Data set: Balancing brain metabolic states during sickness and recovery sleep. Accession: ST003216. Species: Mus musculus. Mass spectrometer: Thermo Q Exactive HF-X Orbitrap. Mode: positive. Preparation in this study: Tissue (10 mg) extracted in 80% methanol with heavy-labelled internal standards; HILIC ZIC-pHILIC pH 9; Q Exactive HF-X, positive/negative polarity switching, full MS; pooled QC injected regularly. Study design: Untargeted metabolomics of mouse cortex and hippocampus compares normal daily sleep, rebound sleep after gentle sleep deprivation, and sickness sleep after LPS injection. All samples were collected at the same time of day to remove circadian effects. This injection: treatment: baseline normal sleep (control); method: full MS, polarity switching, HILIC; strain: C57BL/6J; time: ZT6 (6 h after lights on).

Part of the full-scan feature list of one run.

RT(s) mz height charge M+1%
198 159.1572 1.2e5 - -
199 337.1488 2.3e6 1 13
199 355.1593 1.8e6 1 13
199 372.1858 4.8e5 - -
199 212.1201 3.7e5 1 21
199 377.1413 2.3e5 - -
199 458.2225 1.6e5 - -
199 250.9875 1.3e5 - -
200 363.1450 1.5e5 - -
205 212.0699 3.5e5 - -
205 320.2428 1.9e5 - -
206 150.1124 3.2e5 - -
206 125.0597 1.1e5 - -
207 212.0901 4.5e5 - -
208 73.0760 1.6e6 - -
208 179.1066 1.1e5 - -
209 379.0547 2.8e5 - -
211 85.0760 1.3e6 - -
211 126.1026 6.2e5 - -
211 111.0917 4.0e5 - -
211 153.1135 3.8e5 - -
211 142.0975 3.3e5 - -
212 140.0819 3.0e6 - -
212 137.0822 2.8e6 - -
212 110.0713 2.5e6 - -
212 101.0709 2.4e6 - -
212 122.0713 2.0e6 - -
212 166.0974 2.0e6 - -
212 97.0761 1.9e6 - -
212 179.0927 1.8e6 - -
212 151.0979 1.7e6 - -
212 84.0556 1.7e6 - -
212 123.0665 1.7e6 - -
212 113.0709 1.5e6 - -
212 136.0870 1.5e6 - -
212 126.0662 1.4e6 - -
212 165.0771 1.2e6 - -
212 163.0978 1.2e6 - -
212 149.0822 1.2e6 - -
212 128.0819 1.2e6 - -
212 152.0819 1.2e6 - -
212 155.0927 1.1e6 - -
212 125.0821 1.1e6 - -
212 154.0975 1.1e6 - -
212 156.0768 1.0e6 - -
212 138.0662 9.3e5 - -
212 176.0929 9.1e5 - -
212 167.0928 9.0e5 - -
212 164.0931 8.8e5 - -
212 175.0979 8.8e5 - -
212 95.0604 8.5e5 - -
212 117.0658 7.9e5 - -
212 181.1083 7.3e5 - -
212 191.0927 6.8e5 - -
212 202.1087 6.7e5 - -
212 102.0662 6.6e5 - -
212 127.0866 6.3e5 - -
212 161.0822 6.1e5 - -
212 188.0931 6.1e5 - -
212 139.0978 5.7e5 - -
212 142.0612 5.6e5 - -
212 134.0713 5.5e5 - -
212 178.1087 5.4e5 - -
212 150.0662 5.4e5 - -
212 148.0869 5.3e5 - -
212 100.0505 5.3e5 - -
212 108.0556 5.0e5 - -
212 103.0866 4.6e5 - -
212 209.1034 4.5e5 - -
212 87.0553 4.5e5 - -
212 115.0866 4.3e5 - -
212 129.0658 4.1e5 - -
212 109.0760 4.0e5 - -
212 172.2059 3.7e5 - -
212 145.0972 3.6e5 - -
212 135.0665 3.4e5 - -
212 143.0815 3.4e5 - -
212 123.0553 3.4e5 - -
212 138.1026 3.3e5 - -
212 141.0659 3.3e5 - -
212 131.0815 3.2e5 - -
212 101.0346 3.2e5 - -
212 130.0975 3.1e5 - -
212 216.1241 2.8e5 - -
212 100.0393 2.6e5 - -
212 127.0502 2.6e5 - -
212 130.0611 2.5e5 - -
212 180.0767 2.5e5 - -
212 155.0815 2.0e5 - -
212 231.1238 1.8e5 - -
212 244.1320 1.8e5 - -
212 172.0716 1.6e5 - -
212 212.1133 1.5e5 - -
212 149.0709 1.5e5 - -
212 260.1276 1.3e5 - -
212 99.0917 1.1e5 - -
214 396.0814 3.5e5 - -
214 105.0698 1.1e5 - -
216 212.0709 3.6e5 - -
216 213.0947 2.6e5 - -
216 447.3462 1.6e5 - -
216 167.1430 1.1e5 - -
216 473.2223 1.1e5 - -
219 97.0648 2.0e5 - -
220 313.9828 1.7e5 - -
221 253.1279 3.1e5 - -
221 189.1119 1.8e5 - -
221 215.0941 1.7e5 - -
222 132.1019 1.6e6 - -
222 247.1148 1.9e5 - -
223 135.1015 3.0e6 - -
223 98.0712 2.9e6 - -
223 112.0869 1.8e6 - -
223 99.0552 1.4e6 - -
223 103.0865 1.4e6 - -
223 110.0713 1.3e6 - -
223 84.0556 1.3e6 - -
223 140.0818 1.1e6 - -
223 122.0712 9.4e5 - -
223 126.1025 9.2e5 - -
223 97.0760 8.8e5 - -
223 151.0979 7.3e5 - -
223 137.0821 6.8e5 - -
223 163.0977 4.8e5 - -
223 136.0869 4.8e5 - -
223 87.0553 4.6e5 - -
223 179.0927 4.3e5 - -
223 149.0822 4.1e5 - -
223 115.0865 3.9e5 - -
223 123.0665 3.6e5 - -
223 165.0771 3.4e5 - -
223 167.0926 3.3e5 - -
223 154.0974 3.1e5 - -
223 84.0808 3.1e5 - -
223 111.0804 3.0e5 - -
223 115.0501 2.7e5 - -
223 155.0926 2.6e5 - -
223 153.0771 1.7e5 - -
223 170.0923 1.5e5 - -
223 125.0597 1.4e5 - -
223 164.0818 1.4e5 - -
227 252.1074 3.9e5 - -
227 234.0969 2.1e5 - -
227 251.1275 1.5e5 - -
228 212.1195 3.8e5 - -
228 105.0698 1.3e5 - -
228 99.0803 1.1e5 - -
229 114.0933 1.1e5 - -
231 241.0581 3.6e5 - -
232 212.0698 3.4e5 - -
233 98.0712 2.2e6 - -
233 112.0869 1.5e6 - -
233 110.0713 1.1e6 - -
233 103.0866 1.1e6 - -
233 97.0760 8.8e5 - -
233 122.0712 7.9e5 - -
233 140.0818 7.4e5 - -
233 137.0822 5.5e5 - -
233 163.0978 3.8e5 - -
233 126.0662 3.8e5 - -
233 101.0345 3.8e5 - -
233 102.0662 3.2e5 - -
233 128.0818 3.1e5 - -
233 149.0822 3.1e5 - -
233 115.0502 2.9e5 - -
233 123.0665 2.7e5 - -
233 139.0978 2.6e5 - -
233 164.0931 2.1e5 - -
233 148.0869 1.7e5 - -
233 141.0770 1.5e5 - -
233 142.0611 1.3e5 - -
235 104.0695 1.6e5 - -
238 419.1307 3.0e5 - -
238 212.0714 2.8e5 - -
238 401.1202 1.2e5 - -
239 83.0603 2.5e6 - -
239 98.0713 1.9e6 - -
239 103.0866 1.6e6 - -
239 112.0869 1.3e6 - -
239 110.0713 1.1e6 - -
239 84.0556 9.2e5 - -
239 97.0760 8.1e5 - -
239 122.0713 5.7e5 - -
239 137.0822 5.1e5 - -
239 115.0866 3.6e5 - -
239 87.0553 3.6e5 - -
239 101.0346 3.5e5 - -
239 163.0978 3.3e5 - -
239 142.0976 2.6e5 - -
240 213.0947 2.8e5 - -
244 212.0892 5.0e5 - -
244 137.0822 3.3e5 - -
244 179.0927 2.8e5 - -
244 156.0768 2.3e5 - -
244 170.0924 1.7e5 - -
244 141.0770 1.6e5 - -
244 193.1084 1.5e5 - -
244 157.0859 1.1e5 - -
245 212.1192 3.3e5 - -
246 391.9599 1.8e5 - -
247 212.0888 5.7e5 - -
247 268.1037 1.4e5 - -
248 159.0651 3.5e5 - -
248 212.1211 3.2e5 - -
249 103.0866 4.2e5 - -
249 126.1026 3.3e5 - -
251 85.0760 1.8e6 - -
251 172.2059 7.0e5 - -
251 136.0618 2.4e5 - -
251 111.0916 2.1e5 - -
251 84.0808 1.2e5 - -
253 123.0665 4.4e5 - -
253 179.0927 4.3e5 - -
253 136.0869 3.4e5 - -
253 320.2428 3.3e5 - -
253 154.0975 2.2e5 - -
253 155.0927 1.9e5 - -
253 153.0771 1.5e5 - -
253 138.1026 1.3e5 - -
253 130.0975 1.3e5 - -
253 139.0977 1.2e5 - -
253 141.0658 1.2e5 - -
253 232.1183 1.2e5 - -
253 212.1122 1.1e5 - -
254 132.1019 1.5e6 - -
254 213.0920 1.4e5 - -
255 85.0760 1.2e6 - -
255 289.2482 5.1e5 - -
255 332.1851 2.0e5 - -
256 105.0699 1.2e5 - -
257 184.1696 1.7e5 - -
258 199.0365 1.2e6 - -
258 421.0726 1.3e5 - -
258 217.1796 1.1e5 - -
260 258.1697 6.9e5 1 14
260 343.0955 1.5e5 - -
261 85.0760 1.8e6 - -
261 276.1803 3.1e5 - -
261 212.1193 3.1e5 - -
262 420.1623 4.9e5 - -
264 281.1398 1.9e6 - -
264 212.0899 3.5e5 - -
264 461.1581 2.3e5 - -
264 497.1176 1.6e5 - -
264 239.1058 1.4e5 - -
264 214.6958 1.3e5 - -
265 71.0491 2.2e6 - -
265 152.1281 1.6e6 - -
265 235.0802 1.2e5 - -
266 258.0808 1.2e6 - -
266 123.1168 7.6e5 - -
266 339.0811 3.0e5 - -
268 254.1402 3.2e5 - -
268 191.0854 2.8e5 - -
268 349.0923 1.8e5 - -
268 488.1767 1.6e5 - -
268 237.1137 1.5e5 - -
268 236.2218 1.3e5 - -
269 138.0841 3.1e6 - -
269 402.1400 3.2e5 - -
269 376.2324 1.5e5 - -
269 401.1436 1.3e5 - -
269 263.0361 1.2e5 - -
270 85.0760 1.6e6 - -
270 103.0866 4.9e5 - -
270 137.0944 3.8e5 - -
270 212.1210 2.4e5 - -
270 211.1693 1.5e5 - -
270 213.1847 1.2e5 - -
270 125.0597 1.1e5 - -
271 218.0821 1.7e5 - -
271 191.1106 1.4e5 - -
272 137.0773 6.3e5 - -
272 191.1640 2.8e5 - -
272 656.2517 1.6e5 - -
272 324.1627 1.5e5 - -
272 139.0753 1.4e5 - -
273 382.2002 1.1e5 - -
274 664.4561 2.1e5 - -
274 582.2578 1.5e5 - -
274 96.0807 1.4e5 - -
274 84.0637 1.2e5 - -
275 112.0756 7.2e5 - -
275 154.1032 2.4e5 - -
275 154.1226 2.4e5 - -
275 356.2790 1.8e5 - -
275 136.0633 1.7e5 - -
275 165.0910 1.1e5 - -
277 263.1293 3.0e6 - -
277 423.1822 2.8e6 - -
277 425.1987 1.7e6 1 18
277 297.1700 1.4e6 1 8
277 302.1253 1.1e6 - -
277 85.0760 7.0e5 - -
277 319.0955 4.9e5 - -
277 447.1806 4.7e5 - -
277 241.2033 4.3e5 2 27
277 451.2449 4.1e5 - -
277 356.1538 3.8e5 - -
277 70.2837 2.4e5 - -
277 583.2537 2.3e5 - -
277 161.1001 2.2e5 - -
277 441.2290 2.1e5 - -
277 514.2093 1.9e5 - -
277 355.1579 1.6e5 - -
277 417.1149 1.4e5 - -
278 137.0834 1.3e6 1 15
278 424.2025 8.2e5 - -
278 245.1188 7.8e5 - -
278 137.0845 7.4e5 - -
278 137.0716 2.6e5 - -
278 244.1225 2.4e5 - -
278 119.0808 1.7e5 - -
278 306.1807 1.3e5 - -
278 212.1489 1.3e5 - -
278 158.1175 1.3e5 - -
278 133.1052 1.2e5 - -
279 137.0838 1.1e6 1 18
279 137.0945 8.2e5 - -
279 89.0596 7.7e5 - -
279 281.1468 4.1e5 - -
279 137.0856 3.9e5 - -
279 136.0637 3.1e5 - -
279 179.0926 3.0e5 - -
279 123.0664 2.5e5 - -
279 137.0875 2.1e5 - -
279 145.0970 1.8e5 - -
279 70.2843 1.7e5 - -
279 127.0501 1.6e5 - -
280 228.2320 2.9e6 1 13
280 120.0735 1.2e6 1 11
280 80.0494 1.2e6 - -
280 264.1327 3.0e5 - -
280 425.1783 2.2e5 - -
280 119.0596 1.9e5 - -
280 124.0757 1.7e5 - -
280 269.0951 1.4e5 - -
280 208.1272 1.3e5 - -
281 383.2065 8.9e5 - -
281 82.0651 7.2e5 - -
281 73.0759 6.8e5 - -
281 262.1329 6.3e5 - -
281 215.1083 5.1e5 - -
281 442.2253 3.8e5 - -
281 405.1718 2.6e5 - -
281 155.0926 2.0e5 - -
281 101.0513 2.0e5 - -
281 105.0698 1.7e5 - -
281 101.0577 1.6e5 - -
281 281.1012 1.6e5 - -
281 214.1119 1.4e5 - -
281 175.1091 1.4e5 - -
281 104.0685 1.3e5 - -
281 261.1093 1.2e5 - -
282 159.0627 2.6e6 1 5
282 176.1133 2.5e6 - -
282 186.0931 2.7e5 - -
282 101.0681 1.6e5 - -
282 634.2697 1.5e5 - -
282 83.0479 1.1e5 - -
283 85.0759 2.7e6 - -
283 86.0600 1.1e6 - -
283 110.0712 6.7e5 - -
283 111.0803 2.9e5 - -
283 154.1111 2.0e5 - -
283 174.1600 1.2e5 - -
284 83.0603 2.2e6 - -
284 255.1434 2.2e6 1 9
284 456.2455 6.0e5 - -
284 528.2619 4.9e5 1 23
284 424.1859 4.0e5 - -
284 445.1642 2.9e5 - -
284 446.1843 2.8e5 - -
284 84.0807 2.7e5 - -
284 527.2657 2.4e5 - -
284 462.2926 2.4e5 - -
284 166.1437 2.1e5 - -
284 113.0404 1.5e5 - -
284 383.1982 1.2e5 - -
284 304.2993 1.1e5 - -
284 253.1795 1.1e5 - -
286 135.1015 3.2e6 - -
286 160.0967 2.4e6 - -
286 182.1604 1.5e6 - -
286 277.1255 1.9e5 - -
286 136.1121 1.3e5 - -
286 455.2494 1.1e5 - -
286 261.1206 1.1e5 - -
287 488.1765 1.4e5 - -
287 88.1120 1.2e5 - -
288 111.0916 2.5e5 - -
288 197.1131 2.5e5 - -
288 125.0362 2.4e5 - -
288 135.1515 2.2e5 - -
288 139.0977 1.6e5 - -
288 154.0925 1.4e5 - -
288 101.0517 1.2e5 - -
289 138.0868 1.3e5 - -
289 165.1273 1.1e5 - -
289 263.0362 1.1e5 - -
